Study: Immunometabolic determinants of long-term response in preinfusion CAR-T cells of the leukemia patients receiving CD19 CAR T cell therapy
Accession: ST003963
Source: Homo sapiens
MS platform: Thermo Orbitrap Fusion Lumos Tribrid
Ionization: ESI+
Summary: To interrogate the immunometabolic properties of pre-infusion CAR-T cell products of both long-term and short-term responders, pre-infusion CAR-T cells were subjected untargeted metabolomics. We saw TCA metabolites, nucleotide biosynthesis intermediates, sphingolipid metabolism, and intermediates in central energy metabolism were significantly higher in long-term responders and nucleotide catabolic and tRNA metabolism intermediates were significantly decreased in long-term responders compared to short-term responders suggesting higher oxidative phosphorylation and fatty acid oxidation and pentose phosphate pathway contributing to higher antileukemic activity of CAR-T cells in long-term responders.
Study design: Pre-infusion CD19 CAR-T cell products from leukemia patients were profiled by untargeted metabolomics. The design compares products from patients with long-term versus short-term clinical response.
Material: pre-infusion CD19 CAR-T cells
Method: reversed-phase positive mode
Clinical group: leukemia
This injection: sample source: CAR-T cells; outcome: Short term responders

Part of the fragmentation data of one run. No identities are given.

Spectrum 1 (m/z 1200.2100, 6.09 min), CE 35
{178.287, 92 / 244.094, 100 / 1109.547, 65 / 1109.752, 57 / 1165.330, 65 / 1165.585, 65 / 1165.839, 57 / 1166.089, 65 / 1196.122, 88 / 1196.359, 66}

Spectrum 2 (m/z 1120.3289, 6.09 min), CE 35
{178.283, 56 / 244.094, 44 / 319.199, 24 / 357.142, 27 / 470.227, 23 / 709.341, 22 / 808.410, 21 / 1060.922, 19 / 1084.521, 29 / 1109.544, 21 / 1109.956, 20 / 1116.320, 21 / 1117.413, 22 / 1120.324, 100}

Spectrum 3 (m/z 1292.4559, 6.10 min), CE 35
{244.093, 46 / 1109.541, 34 / 1165.578, 40 / 1165.825, 39 / 1166.078, 39 / 1206.587, 42 / 1206.788, 66 / 1206.984, 100 / 1207.184, 95 / 1207.383, 52 / 1207.587, 48 / 1247.615, 38 / 1264.865, 36}

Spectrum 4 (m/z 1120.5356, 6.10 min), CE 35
{178.280, 100 / 178.290, 65 / 244.094, 83 / 357.142, 49 / 709.342, 53 / 955.481, 51 / 1084.523, 50 / 1109.552, 62 / 1116.458, 63 / 1117.458, 85 / 1118.019, 54 / 1118.276, 54}

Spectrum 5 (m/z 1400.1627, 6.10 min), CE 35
{178.287, 89 / 1206.572, 46 / 1206.772, 83 / 1206.972, 100 / 1207.175, 66 / 1207.374, 54 / 1247.349, 39 / 1297.120, 42 / 1297.620, 52 / 1297.869, 33 / 1326.147, 39 / 1387.155, 41 / 1396.576, 39 / 1398.417, 60}

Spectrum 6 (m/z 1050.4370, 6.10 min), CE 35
{244.093, 17 / 319.198, 12 / 357.141, 11 / 470.226, 11 / 709.339, 14 / 808.407, 12 / 955.476, 11 / 1044.819, 12 / 1045.791, 11 / 1047.937, 10 / 1048.185, 16 / 1048.379, 13 / 1048.807, 12 / 1050.444, 100}

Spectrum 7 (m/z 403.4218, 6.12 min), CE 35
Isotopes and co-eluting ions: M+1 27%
{142.159, 32 / 184.206, 2 / 202.217, 100}

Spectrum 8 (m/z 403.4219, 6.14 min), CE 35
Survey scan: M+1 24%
{70.893, 1 / 72.064, 1 / 80.948, 2 / 100.112, 2 / 142.159, 34 / 143.162, 20 / 185.210, 2 / 202.217, 100 / 203.220, 100 / 296.820, 1 / 303.089, 1 / 329.074, 2}

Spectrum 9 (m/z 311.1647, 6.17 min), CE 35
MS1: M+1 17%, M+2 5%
{137.065, 2 / 156.910, 2 / 166.882, 1 / 168.049, 1 / 195.962, 2 / 214.754, 2 / 261.235, 2 / 293.010, 2 / 293.155, 3 / 311.165, 100}

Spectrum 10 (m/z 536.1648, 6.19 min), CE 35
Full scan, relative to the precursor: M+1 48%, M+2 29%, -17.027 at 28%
{73.047, 10 / 91.057, 6 / 149.045, 26 / 167.055, 16 / 221.085, 6 / 223.064, 5 / 281.051, 38 / 283.031, 5 / 299.062, 100 / 344.977, 18 / 359.029, 9 / 415.037, 18 / 503.109, 27 / 519.143, 8}

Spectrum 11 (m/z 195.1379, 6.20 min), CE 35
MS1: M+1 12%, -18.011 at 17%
{67.054, 27 / 71.952, 22 / 79.054, 35 / 81.070, 26 / 89.060, 27 / 91.054, 23 / 93.070, 26 / 95.049, 80 / 109.065, 31 / 109.959, 27 / 135.117, 50 / 137.096, 100 / 177.127, 29 / 195.138, 56}

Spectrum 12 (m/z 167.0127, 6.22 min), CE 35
{56.965, 12 / 79.054, 3 / 81.070, 2 / 84.960, 100 / 93.070, 2 / 102.970, 14 / 104.058, 11 / 107.086, 4 / 109.065, 2 / 120.981, 3 / 121.084, 48 / 125.986, 3 / 143.997, 2 / 149.096, 2}

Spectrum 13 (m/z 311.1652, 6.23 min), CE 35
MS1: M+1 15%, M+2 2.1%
{73.982, 1 / 121.908, 2 / 123.042, 3 / 183.129, 2 / 237.110, 3 / 247.068, 1 / 293.155, 3 / 304.976, 2 / 311.165, 100}

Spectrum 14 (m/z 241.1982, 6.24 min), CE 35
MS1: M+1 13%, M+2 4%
{55.054, 3 / 75.026, 79 / 77.042, 3 / 93.036, 100 / 115.057, 8 / 116.053, 3 / 119.052, 3 / 213.167, 7 / 213.929, 2 / 224.248, 2 / 241.199, 43}

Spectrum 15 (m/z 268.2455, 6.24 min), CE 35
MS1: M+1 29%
{59.031, 10 / 61.010, 6 / 73.047, 8 / 75.026, 27 / 77.042, 14 / 79.021, 4 / 91.057, 17 / 93.037, 15 / 105.073, 7 / 119.089, 5 / 136.062, 100 / 172.978, 4 / 227.219, 6 / 245.230, 11}

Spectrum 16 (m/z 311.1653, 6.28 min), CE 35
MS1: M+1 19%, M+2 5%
{114.079, 1 / 141.924, 1 / 199.093, 1 / 293.155, 2 / 311.165, 100}

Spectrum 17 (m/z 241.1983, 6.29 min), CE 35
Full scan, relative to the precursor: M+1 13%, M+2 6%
{55.054, 2 / 58.054, 3 / 75.026, 52 / 77.042, 3 / 79.054, 2 / 81.070, 3 / 93.037, 100 / 115.058, 8 / 116.053, 11 / 123.127, 2 / 194.001, 2 / 213.167, 6 / 241.199, 40}

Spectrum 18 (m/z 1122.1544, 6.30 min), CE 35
{907.493, 36 / 1020.576, 32 / 1020.895, 35 / 1052.067, 35 / 1084.587, 34 / 1091.613, 33 / 1096.369, 29 / 1113.492, 53 / 1113.611, 33 / 1113.717, 26 / 1113.932, 53 / 1114.043, 31 / 1114.157, 100 / 1122.155, 96}

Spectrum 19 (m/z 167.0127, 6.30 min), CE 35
{56.965, 11 / 79.054, 3 / 84.960, 100 / 91.054, 1 / 93.070, 3 / 102.970, 14 / 104.057, 7 / 107.085, 3 / 109.065, 2 / 120.981, 3 / 121.084, 48 / 125.986, 4 / 143.997, 2 / 149.096, 2}

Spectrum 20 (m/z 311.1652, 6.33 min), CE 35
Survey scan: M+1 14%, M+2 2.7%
{64.069, 1 / 68.989, 1 / 116.847, 1 / 127.971, 1 / 137.065, 1 / 141.001, 1 / 265.078, 1 / 293.154, 2 / 311.165, 100}

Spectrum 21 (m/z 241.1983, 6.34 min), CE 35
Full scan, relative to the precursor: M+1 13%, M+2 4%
{59.031, 3 / 75.026, 78 / 81.070, 4 / 93.037, 100 / 107.085, 3 / 115.057, 8 / 119.053, 3 / 199.997, 3 / 213.167, 8 / 241.199, 39}

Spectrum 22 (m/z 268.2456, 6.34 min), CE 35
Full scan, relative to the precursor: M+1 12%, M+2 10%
{59.031, 16 / 73.047, 18 / 75.026, 25 / 75.080, 4 / 77.042, 16 / 91.057, 19 / 93.037, 24 / 105.073, 8 / 131.951, 5 / 136.062, 100 / 157.141, 5 / 245.230, 20 / 251.146, 10 / 253.887, 4}

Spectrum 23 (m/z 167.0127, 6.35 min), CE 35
{56.965, 12 / 79.054, 3 / 84.960, 100 / 91.054, 2 / 93.070, 2 / 102.970, 14 / 104.058, 11 / 107.086, 4 / 109.065, 3 / 120.981, 3 / 121.084, 43 / 125.986, 3 / 143.997, 3 / 149.096, 2}

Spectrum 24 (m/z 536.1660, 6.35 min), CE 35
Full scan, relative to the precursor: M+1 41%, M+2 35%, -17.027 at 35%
{73.047, 10 / 91.057, 5 / 149.045, 26 / 167.055, 20 / 221.084, 7 / 239.096, 6 / 281.051, 32 / 283.031, 6 / 299.062, 100 / 344.977, 22 / 359.029, 12 / 415.038, 18 / 503.109, 27 / 519.140, 8}

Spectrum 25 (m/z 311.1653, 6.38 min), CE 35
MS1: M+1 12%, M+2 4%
{123.042, 2 / 135.028, 1 / 137.057, 2 / 195.099, 7 / 237.110, 3 / 247.067, 1 / 311.165, 100}

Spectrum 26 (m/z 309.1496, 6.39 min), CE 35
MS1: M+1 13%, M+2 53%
{86.927, 2 / 105.032, 3 / 123.081, 2 / 127.111, 2 / 185.870, 3 / 232.016, 3 / 309.150, 100}

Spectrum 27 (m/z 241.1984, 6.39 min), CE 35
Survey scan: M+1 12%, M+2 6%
{70.994, 2 / 75.026, 64 / 78.980, 2 / 93.037, 100 / 94.123, 2 / 95.086, 3 / 115.057, 10 / 116.053, 6 / 167.204, 2 / 174.090, 2 / 213.167, 7 / 241.199, 39}

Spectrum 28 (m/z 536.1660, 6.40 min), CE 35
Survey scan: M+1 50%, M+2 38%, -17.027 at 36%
{73.047, 12 / 91.057, 9 / 149.045, 28 / 167.055, 18 / 221.085, 7 / 239.095, 7 / 281.051, 32 / 283.031, 8 / 299.062, 100 / 344.977, 21 / 359.028, 9 / 415.037, 18 / 503.108, 21 / 519.140, 6}

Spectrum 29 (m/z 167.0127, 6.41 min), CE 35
{56.965, 13 / 79.054, 3 / 84.960, 100 / 91.054, 2 / 93.070, 3 / 95.049, 1 / 102.970, 16 / 104.057, 9 / 107.085, 3 / 120.981, 3 / 121.084, 54 / 125.986, 3 / 132.053, 1 / 149.096, 3}

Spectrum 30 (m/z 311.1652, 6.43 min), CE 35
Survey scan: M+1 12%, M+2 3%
{123.042, 2 / 149.822, 1 / 251.126, 2 / 293.155, 1 / 311.165, 100}

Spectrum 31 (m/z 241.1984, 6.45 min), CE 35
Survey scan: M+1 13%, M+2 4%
{63.982, 2 / 75.026, 56 / 77.041, 3 / 77.878, 2 / 79.054, 2 / 93.037, 100 / 107.086, 2 / 111.047, 3 / 115.057, 9 / 116.053, 9 / 119.052, 2 / 213.167, 6 / 241.199, 40}

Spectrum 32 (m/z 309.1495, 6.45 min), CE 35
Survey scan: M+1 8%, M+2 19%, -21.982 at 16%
{64.979, 3 / 78.882, 2 / 98.136, 2 / 124.896, 2 / 125.134, 2 / 200.880, 3 / 300.831, 3 / 309.150, 100}

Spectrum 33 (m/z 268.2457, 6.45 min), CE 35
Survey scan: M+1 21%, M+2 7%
{59.031, 15 / 61.011, 5 / 73.047, 12 / 75.026, 23 / 77.042, 17 / 79.021, 4 / 91.057, 21 / 93.037, 26 / 119.089, 6 / 136.062, 100 / 227.219, 4 / 245.230, 17 / 251.147, 15 / 268.246, 6}

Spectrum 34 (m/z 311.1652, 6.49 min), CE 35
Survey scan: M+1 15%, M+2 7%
{59.034, 1 / 70.102, 1 / 136.062, 2 / 150.907, 1 / 237.110, 1 / 288.759, 1 / 293.155, 3 / 311.165, 100}

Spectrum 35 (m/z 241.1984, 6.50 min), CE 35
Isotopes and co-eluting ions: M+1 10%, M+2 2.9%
{65.923, 2 / 75.026, 70 / 81.070, 3 / 93.037, 100 / 106.102, 2 / 115.057, 7 / 116.053, 5 / 119.052, 3 / 123.080, 2 / 138.893, 2 / 153.945, 2 / 213.167, 8 / 241.199, 40}

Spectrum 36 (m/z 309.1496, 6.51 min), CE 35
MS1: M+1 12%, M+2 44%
{152.029, 2 / 200.129, 2 / 210.863, 2 / 309.150, 100}

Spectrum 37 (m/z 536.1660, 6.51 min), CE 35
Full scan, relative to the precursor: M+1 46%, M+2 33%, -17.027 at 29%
{73.047, 10 / 149.045, 31 / 167.055, 21 / 221.084, 6 / 225.043, 6 / 239.096, 6 / 281.051, 35 / 283.030, 8 / 299.062, 100 / 344.977, 19 / 359.029, 18 / 415.037, 26 / 503.108, 26 / 519.140, 11}

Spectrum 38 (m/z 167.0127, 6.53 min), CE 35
{56.965, 12 / 79.054, 3 / 84.960, 100 / 91.054, 2 / 93.070, 2 / 94.073, 2 / 102.970, 15 / 104.058, 10 / 107.086, 3 / 120.981, 4 / 121.084, 50 / 125.986, 4 / 143.997, 3 / 149.096, 3}

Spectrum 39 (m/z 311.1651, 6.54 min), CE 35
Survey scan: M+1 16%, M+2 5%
{120.975, 1 / 123.042, 3 / 137.059, 2 / 137.065, 2 / 205.235, 1 / 206.209, 1 / 280.330, 1 / 293.155, 2 / 311.165, 100}

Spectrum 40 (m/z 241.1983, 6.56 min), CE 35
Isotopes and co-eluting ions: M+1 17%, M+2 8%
{69.070, 2 / 75.026, 67 / 79.952, 2 / 81.070, 3 / 89.097, 2 / 93.037, 100 / 95.086, 3 / 115.057, 7 / 116.053, 4 / 119.052, 2 / 129.073, 2 / 213.168, 4 / 214.845, 2 / 241.199, 43}

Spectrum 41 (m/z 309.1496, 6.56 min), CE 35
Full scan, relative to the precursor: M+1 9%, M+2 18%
{143.999, 2 / 179.035, 2 / 241.099, 2 / 278.005, 2 / 309.150, 100}

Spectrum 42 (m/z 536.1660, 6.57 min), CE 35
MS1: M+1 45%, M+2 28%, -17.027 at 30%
{73.047, 9 / 91.057, 7 / 149.045, 22 / 167.055, 18 / 223.064, 5 / 225.043, 7 / 281.051, 37 / 283.030, 7 / 299.062, 100 / 344.977, 19 / 359.029, 11 / 415.037, 20 / 503.108, 26 / 519.140, 11}

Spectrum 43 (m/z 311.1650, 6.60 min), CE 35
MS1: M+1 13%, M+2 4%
{141.872, 2 / 154.178, 2 / 208.961, 2 / 265.112, 2 / 293.154, 3 / 311.165, 100}

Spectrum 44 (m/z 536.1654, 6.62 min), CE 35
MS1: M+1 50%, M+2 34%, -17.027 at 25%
{73.047, 10 / 91.057, 9 / 149.045, 28 / 167.055, 16 / 221.084, 6 / 239.095, 6 / 281.051, 35 / 283.031, 6 / 299.062, 100 / 344.977, 28 / 359.029, 10 / 415.037, 25 / 503.108, 28 / 519.138, 8}

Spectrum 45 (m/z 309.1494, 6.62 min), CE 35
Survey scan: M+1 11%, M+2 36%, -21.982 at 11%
{101.020, 2 / 111.974, 2 / 228.939, 2 / 309.150, 100}

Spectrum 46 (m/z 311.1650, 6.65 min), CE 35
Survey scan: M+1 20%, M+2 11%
{65.912, 2 / 91.916, 2 / 93.036, 3 / 123.042, 3 / 187.175, 2 / 209.930, 2 / 237.110, 5 / 247.279, 2 / 273.136, 2 / 293.155, 2 / 311.165, 100}

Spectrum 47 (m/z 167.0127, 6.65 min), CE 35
{56.965, 12 / 79.054, 4 / 84.960, 100 / 91.054, 2 / 93.070, 2 / 94.073, 2 / 102.970, 14 / 104.057, 10 / 107.085, 2 / 109.065, 2 / 120.981, 2 / 121.084, 57 / 125.986, 3 / 149.096, 3}

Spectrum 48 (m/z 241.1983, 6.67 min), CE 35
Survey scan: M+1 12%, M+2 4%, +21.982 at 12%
{55.054, 2 / 75.026, 79 / 77.042, 3 / 93.037, 100 / 95.016, 3 / 95.086, 2 / 101.917, 2 / 111.080, 2 / 113.060, 7 / 115.057, 7 / 116.052, 6 / 119.053, 3 / 213.167, 7 / 241.199, 47}

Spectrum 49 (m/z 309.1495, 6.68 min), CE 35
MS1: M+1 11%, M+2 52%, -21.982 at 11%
{81.985, 2 / 96.968, 2 / 136.062, 3 / 149.148, 2 / 217.063, 2 / 242.181, 3 / 292.223, 2 / 309.150, 100}

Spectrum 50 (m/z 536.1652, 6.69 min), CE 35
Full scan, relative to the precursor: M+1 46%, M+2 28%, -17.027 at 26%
{73.047, 10 / 91.057, 8 / 149.045, 28 / 167.055, 15 / 221.084, 6 / 225.043, 6 / 281.051, 35 / 283.031, 7 / 299.062, 100 / 344.976, 18 / 359.029, 10 / 415.037, 20 / 503.108, 27 / 519.139, 7}

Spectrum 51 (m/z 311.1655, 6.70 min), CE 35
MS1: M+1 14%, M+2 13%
{75.026, 2 / 95.044, 2 / 99.044, 2 / 123.042, 5 / 137.057, 7 / 137.065, 2 / 181.083, 3 / 217.241, 2 / 237.110, 5 / 255.775, 2 / 290.147, 2 / 293.154, 4 / 311.165, 100}

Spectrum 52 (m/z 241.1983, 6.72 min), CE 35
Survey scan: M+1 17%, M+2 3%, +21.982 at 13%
{75.026, 79 / 77.042, 3 / 81.070, 3 / 93.037, 100 / 107.085, 3 / 115.057, 7 / 116.053, 6 / 119.052, 3 / 121.101, 3 / 213.167, 7 / 241.199, 49}

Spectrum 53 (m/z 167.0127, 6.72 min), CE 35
{56.965, 13 / 79.054, 3 / 84.960, 100 / 93.070, 3 / 102.970, 16 / 104.058, 10 / 107.085, 3 / 108.052, 2 / 109.065, 2 / 120.981, 2 / 121.084, 54 / 125.986, 5 / 143.997, 3 / 149.096, 3}

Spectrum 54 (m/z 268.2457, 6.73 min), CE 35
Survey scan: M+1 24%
{59.031, 19 / 61.010, 7 / 73.047, 10 / 75.026, 25 / 77.042, 18 / 91.057, 19 / 93.037, 24 / 105.073, 9 / 136.062, 100 / 165.073, 5 / 179.089, 5 / 227.218, 5 / 245.230, 18 / 251.147, 14}

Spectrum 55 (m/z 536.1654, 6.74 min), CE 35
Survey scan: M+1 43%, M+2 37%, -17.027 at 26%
{73.047, 15 / 91.057, 10 / 149.045, 26 / 167.055, 22 / 221.084, 6 / 239.095, 6 / 281.051, 39 / 283.031, 8 / 299.062, 100 / 344.977, 18 / 359.029, 14 / 415.037, 21 / 503.109, 27 / 519.141, 11}

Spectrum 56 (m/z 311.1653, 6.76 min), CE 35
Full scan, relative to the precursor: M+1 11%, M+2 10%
{75.026, 2 / 91.054, 2 / 95.086, 2 / 106.981, 2 / 123.041, 7 / 137.057, 3 / 181.084, 5 / 236.928, 2 / 248.994, 3 / 293.155, 4 / 311.165, 100}

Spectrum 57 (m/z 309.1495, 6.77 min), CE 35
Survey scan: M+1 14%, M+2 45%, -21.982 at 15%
{102.905, 2 / 106.139, 2 / 124.124, 2 / 162.112, 3 / 213.125, 3 / 309.150, 100}

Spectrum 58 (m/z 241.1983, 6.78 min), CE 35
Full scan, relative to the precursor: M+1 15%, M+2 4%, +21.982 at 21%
{59.031, 2 / 75.026, 77 / 81.033, 3 / 81.070, 3 / 83.085, 2 / 93.037, 100 / 107.085, 3 / 115.057, 9 / 116.053, 6 / 119.053, 2 / 125.127, 2 / 213.167, 7 / 232.198, 2 / 241.199, 41}

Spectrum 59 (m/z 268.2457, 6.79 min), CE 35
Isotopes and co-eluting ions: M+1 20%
{59.031, 14 / 61.010, 7 / 73.047, 13 / 75.026, 22 / 77.042, 18 / 91.057, 17 / 93.037, 31 / 105.073, 8 / 136.062, 100 / 165.073, 7 / 179.089, 7 / 227.219, 8 / 245.230, 18 / 251.147, 10}

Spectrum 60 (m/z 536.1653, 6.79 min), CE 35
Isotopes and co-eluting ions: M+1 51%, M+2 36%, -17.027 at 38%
{73.047, 11 / 91.057, 8 / 149.045, 34 / 167.055, 16 / 221.084, 6 / 225.044, 6 / 281.051, 42 / 283.031, 6 / 299.062, 100 / 344.976, 21 / 359.029, 8 / 415.038, 18 / 503.109, 25 / 519.139, 8}

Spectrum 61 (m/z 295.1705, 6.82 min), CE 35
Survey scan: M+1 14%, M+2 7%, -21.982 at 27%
{75.026, 7 / 93.037, 5 / 145.164, 4 / 220.840, 4 / 230.838, 4 / 285.898, 4 / 295.170, 100}

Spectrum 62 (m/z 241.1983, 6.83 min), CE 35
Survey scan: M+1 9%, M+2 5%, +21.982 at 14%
{59.031, 3 / 61.081, 2 / 62.990, 4 / 67.054, 3 / 75.026, 77 / 81.070, 4 / 93.036, 100 / 95.033, 4 / 115.057, 8 / 116.053, 5 / 119.053, 2 / 213.167, 7 / 234.730, 2 / 241.198, 41}

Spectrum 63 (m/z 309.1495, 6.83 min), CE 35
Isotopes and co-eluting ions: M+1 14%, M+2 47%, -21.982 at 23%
{86.115, 3 / 106.952, 4 / 195.224, 3 / 309.150, 100}

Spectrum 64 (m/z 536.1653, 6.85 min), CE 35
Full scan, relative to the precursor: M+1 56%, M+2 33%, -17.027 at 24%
{73.047, 10 / 91.057, 6 / 149.045, 25 / 167.055, 13 / 221.085, 7 / 223.064, 5 / 225.043, 5 / 281.051, 33 / 299.062, 100 / 344.977, 17 / 359.029, 7 / 415.037, 13 / 503.109, 24 / 519.138, 6}

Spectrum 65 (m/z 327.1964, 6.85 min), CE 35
{75.026, 2 / 98.984, 100 / 125.021, 5 / 139.037, 3 / 153.053, 2 / 167.068, 3 / 174.992, 16 / 181.084, 5 / 207.099, 2 / 251.000, 4 / 296.138, 2 / 309.150, 3 / 313.293, 2 / 327.196, 53}

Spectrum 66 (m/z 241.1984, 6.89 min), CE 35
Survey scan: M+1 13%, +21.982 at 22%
{59.031, 2 / 62.990, 3 / 67.054, 2 / 75.026, 70 / 93.036, 100 / 93.070, 2 / 95.033, 2 / 95.085, 2 / 107.085, 2 / 115.057, 9 / 116.053, 3 / 119.052, 3 / 213.167, 6 / 241.199, 39}

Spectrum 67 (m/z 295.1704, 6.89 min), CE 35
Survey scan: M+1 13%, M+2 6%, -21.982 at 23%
{65.019, 3 / 75.026, 4 / 93.037, 4 / 146.993, 3 / 208.072, 3 / 271.698, 3 / 277.163, 4 / 295.171, 100}

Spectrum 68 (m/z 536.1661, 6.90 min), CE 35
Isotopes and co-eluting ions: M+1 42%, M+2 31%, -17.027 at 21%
{73.047, 11 / 91.057, 9 / 149.045, 28 / 167.055, 22 / 221.085, 6 / 239.096, 7 / 281.051, 37 / 283.031, 7 / 299.062, 100 / 344.977, 19 / 359.029, 10 / 415.038, 21 / 503.109, 30 / 519.140, 6}

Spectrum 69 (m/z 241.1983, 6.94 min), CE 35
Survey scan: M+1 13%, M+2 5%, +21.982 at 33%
{55.054, 3 / 57.070, 2 / 69.070, 3 / 75.026, 80 / 81.070, 3 / 93.037, 100 / 107.086, 2 / 115.057, 8 / 116.053, 5 / 121.101, 3 / 121.878, 2 / 135.944, 2 / 213.167, 6 / 241.199, 42}

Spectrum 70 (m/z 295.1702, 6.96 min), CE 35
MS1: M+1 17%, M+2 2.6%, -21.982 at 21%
{80.948, 2 / 90.977, 4 / 93.037, 3 / 134.962, 2 / 151.975, 2 / 177.173, 2 / 202.817, 2 / 219.224, 2 / 295.171, 100}

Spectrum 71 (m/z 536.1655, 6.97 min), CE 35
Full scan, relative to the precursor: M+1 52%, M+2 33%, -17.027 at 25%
{73.047, 9 / 91.057, 8 / 149.045, 27 / 167.055, 22 / 221.084, 7 / 223.064, 5 / 281.052, 41 / 299.062, 100 / 344.977, 21 / 359.029, 12 / 415.038, 19 / 503.109, 23 / 519.140, 10 / 536.166, 7}

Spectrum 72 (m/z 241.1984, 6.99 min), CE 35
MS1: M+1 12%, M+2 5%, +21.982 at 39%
{59.031, 4 / 75.026, 88 / 77.023, 2 / 77.042, 3 / 81.070, 4 / 93.037, 100 / 95.085, 3 / 100.946, 2 / 109.101, 2 / 115.057, 8 / 116.052, 5 / 121.101, 2 / 213.167, 6 / 241.199, 42}

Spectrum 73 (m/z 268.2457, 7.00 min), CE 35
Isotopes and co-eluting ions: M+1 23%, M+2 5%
{59.031, 16 / 61.010, 6 / 73.047, 24 / 75.026, 25 / 77.042, 22 / 79.021, 5 / 91.057, 19 / 93.037, 28 / 105.073, 8 / 119.089, 5 / 136.062, 100 / 165.073, 8 / 227.220, 7 / 245.230, 16}

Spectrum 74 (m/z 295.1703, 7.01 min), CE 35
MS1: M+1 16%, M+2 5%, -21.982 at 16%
{75.026, 3 / 88.061, 2 / 93.036, 2 / 101.019, 2 / 295.171, 100}

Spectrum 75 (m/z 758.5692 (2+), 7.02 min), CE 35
{178.279, 2 / 178.288, 5 / 184.074, 100 / 239.096, 1 / 299.062, 4 / 429.090, 1 / 758.570, 54}

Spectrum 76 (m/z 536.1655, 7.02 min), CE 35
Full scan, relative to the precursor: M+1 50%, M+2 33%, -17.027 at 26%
{73.047, 10 / 91.057, 7 / 149.045, 29 / 167.055, 16 / 223.064, 5 / 225.043, 7 / 281.051, 33 / 283.031, 8 / 299.062, 100 / 344.977, 17 / 359.030, 8 / 415.038, 16 / 503.109, 20 / 519.141, 7}

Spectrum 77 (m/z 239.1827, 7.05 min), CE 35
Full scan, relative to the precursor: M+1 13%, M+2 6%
{61.010, 3 / 69.070, 2 / 75.026, 85 / 77.023, 3 / 93.037, 100 / 95.034, 4 / 95.086, 3 / 105.070, 2 / 115.057, 10 / 116.053, 6 / 119.052, 2 / 121.101, 3 / 123.081, 3 / 213.167, 8}

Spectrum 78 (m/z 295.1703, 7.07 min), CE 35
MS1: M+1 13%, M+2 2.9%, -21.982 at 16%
{63.906, 2 / 75.026, 3 / 90.977, 2 / 132.936, 2 / 193.825, 2 / 212.795, 2 / 295.171, 100}

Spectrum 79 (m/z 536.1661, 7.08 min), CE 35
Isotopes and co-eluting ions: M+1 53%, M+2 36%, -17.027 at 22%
{73.047, 8 / 91.057, 7 / 149.045, 29 / 167.055, 21 / 221.084, 6 / 223.064, 6 / 239.095, 7 / 281.051, 39 / 299.062, 100 / 344.977, 22 / 359.029, 13 / 415.037, 24 / 503.109, 22 / 519.140, 9}

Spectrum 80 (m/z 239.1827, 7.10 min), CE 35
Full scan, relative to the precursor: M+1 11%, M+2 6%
{55.054, 4 / 75.026, 85 / 77.042, 4 / 81.070, 5 / 91.057, 4 / 93.036, 100 / 95.086, 3 / 115.057, 18 / 116.052, 6 / 119.052, 3 / 129.073, 7 / 163.148, 3 / 169.104, 4 / 239.183, 16}

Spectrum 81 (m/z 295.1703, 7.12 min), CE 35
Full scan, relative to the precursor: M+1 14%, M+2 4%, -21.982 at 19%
{67.054, 2 / 91.896, 1 / 93.036, 2 / 158.136, 1 / 218.091, 1 / 225.990, 1 / 295.170, 100}

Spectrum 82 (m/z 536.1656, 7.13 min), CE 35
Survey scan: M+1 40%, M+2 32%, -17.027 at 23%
{73.047, 7 / 91.057, 8 / 149.045, 28 / 167.055, 20 / 221.084, 5 / 281.051, 36 / 283.030, 6 / 299.062, 100 / 344.976, 17 / 359.029, 10 / 415.037, 18 / 503.108, 25 / 519.138, 9 / 536.166, 5}

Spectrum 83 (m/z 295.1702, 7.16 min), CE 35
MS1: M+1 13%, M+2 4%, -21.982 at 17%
{75.026, 2 / 93.037, 3 / 169.925, 1 / 289.088, 1 / 295.170, 100}

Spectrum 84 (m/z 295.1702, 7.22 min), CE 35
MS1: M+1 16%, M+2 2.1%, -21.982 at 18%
{75.026, 1 / 169.889, 1 / 228.915, 1 / 295.170, 100}

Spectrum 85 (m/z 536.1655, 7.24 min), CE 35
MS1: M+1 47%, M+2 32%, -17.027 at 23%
{73.047, 7 / 91.057, 6 / 149.045, 27 / 167.055, 18 / 225.043, 5 / 239.095, 5 / 281.051, 32 / 283.031, 6 / 299.062, 100 / 344.977, 23 / 359.029, 11 / 415.038, 20 / 503.109, 22 / 519.141, 9}

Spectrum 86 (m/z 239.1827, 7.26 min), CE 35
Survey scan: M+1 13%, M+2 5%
{55.054, 6 / 59.031, 4 / 75.026, 80 / 77.042, 3 / 81.070, 3 / 93.037, 100 / 95.086, 4 / 115.057, 18 / 116.053, 5 / 119.052, 3 / 129.073, 5 / 133.068, 4 / 143.089, 4 / 239.183, 19}

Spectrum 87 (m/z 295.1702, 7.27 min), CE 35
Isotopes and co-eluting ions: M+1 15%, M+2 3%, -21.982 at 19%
{75.026, 1 / 93.036, 1 / 99.043, 1 / 112.127, 1 / 203.807, 1 / 225.159, 1 / 236.788, 1 / 295.170, 100}

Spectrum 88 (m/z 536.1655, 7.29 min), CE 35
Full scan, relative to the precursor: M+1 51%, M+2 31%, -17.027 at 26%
{73.047, 12 / 91.057, 6 / 149.045, 32 / 167.055, 20 / 221.085, 5 / 239.095, 5 / 281.051, 37 / 283.031, 8 / 299.062, 100 / 344.977, 25 / 359.029, 14 / 415.037, 17 / 503.108, 27 / 519.140, 7}

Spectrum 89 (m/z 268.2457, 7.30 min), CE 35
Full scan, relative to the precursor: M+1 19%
{59.031, 18 / 61.010, 8 / 73.047, 18 / 75.026, 23 / 77.042, 22 / 91.057, 20 / 93.036, 25 / 97.101, 4 / 105.073, 6 / 119.089, 4 / 136.062, 100 / 172.978, 4 / 227.219, 6 / 245.230, 22}

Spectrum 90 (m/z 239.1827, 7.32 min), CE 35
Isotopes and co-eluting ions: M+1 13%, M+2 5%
{55.054, 4 / 67.054, 3 / 75.026, 60 / 81.070, 5 / 93.037, 100 / 95.085, 3 / 115.057, 13 / 116.053, 13 / 129.073, 6 / 133.068, 5 / 143.089, 4 / 155.089, 3 / 169.104, 3 / 239.183, 19}

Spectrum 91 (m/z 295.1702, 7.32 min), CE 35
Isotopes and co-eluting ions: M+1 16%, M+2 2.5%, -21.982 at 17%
{91.129, 1 / 93.036, 1 / 104.994, 1 / 122.059, 1 / 123.080, 1 / 123.163, 1 / 156.009, 1 / 174.784, 1 / 187.001, 1 / 275.829, 1 / 295.170, 100}
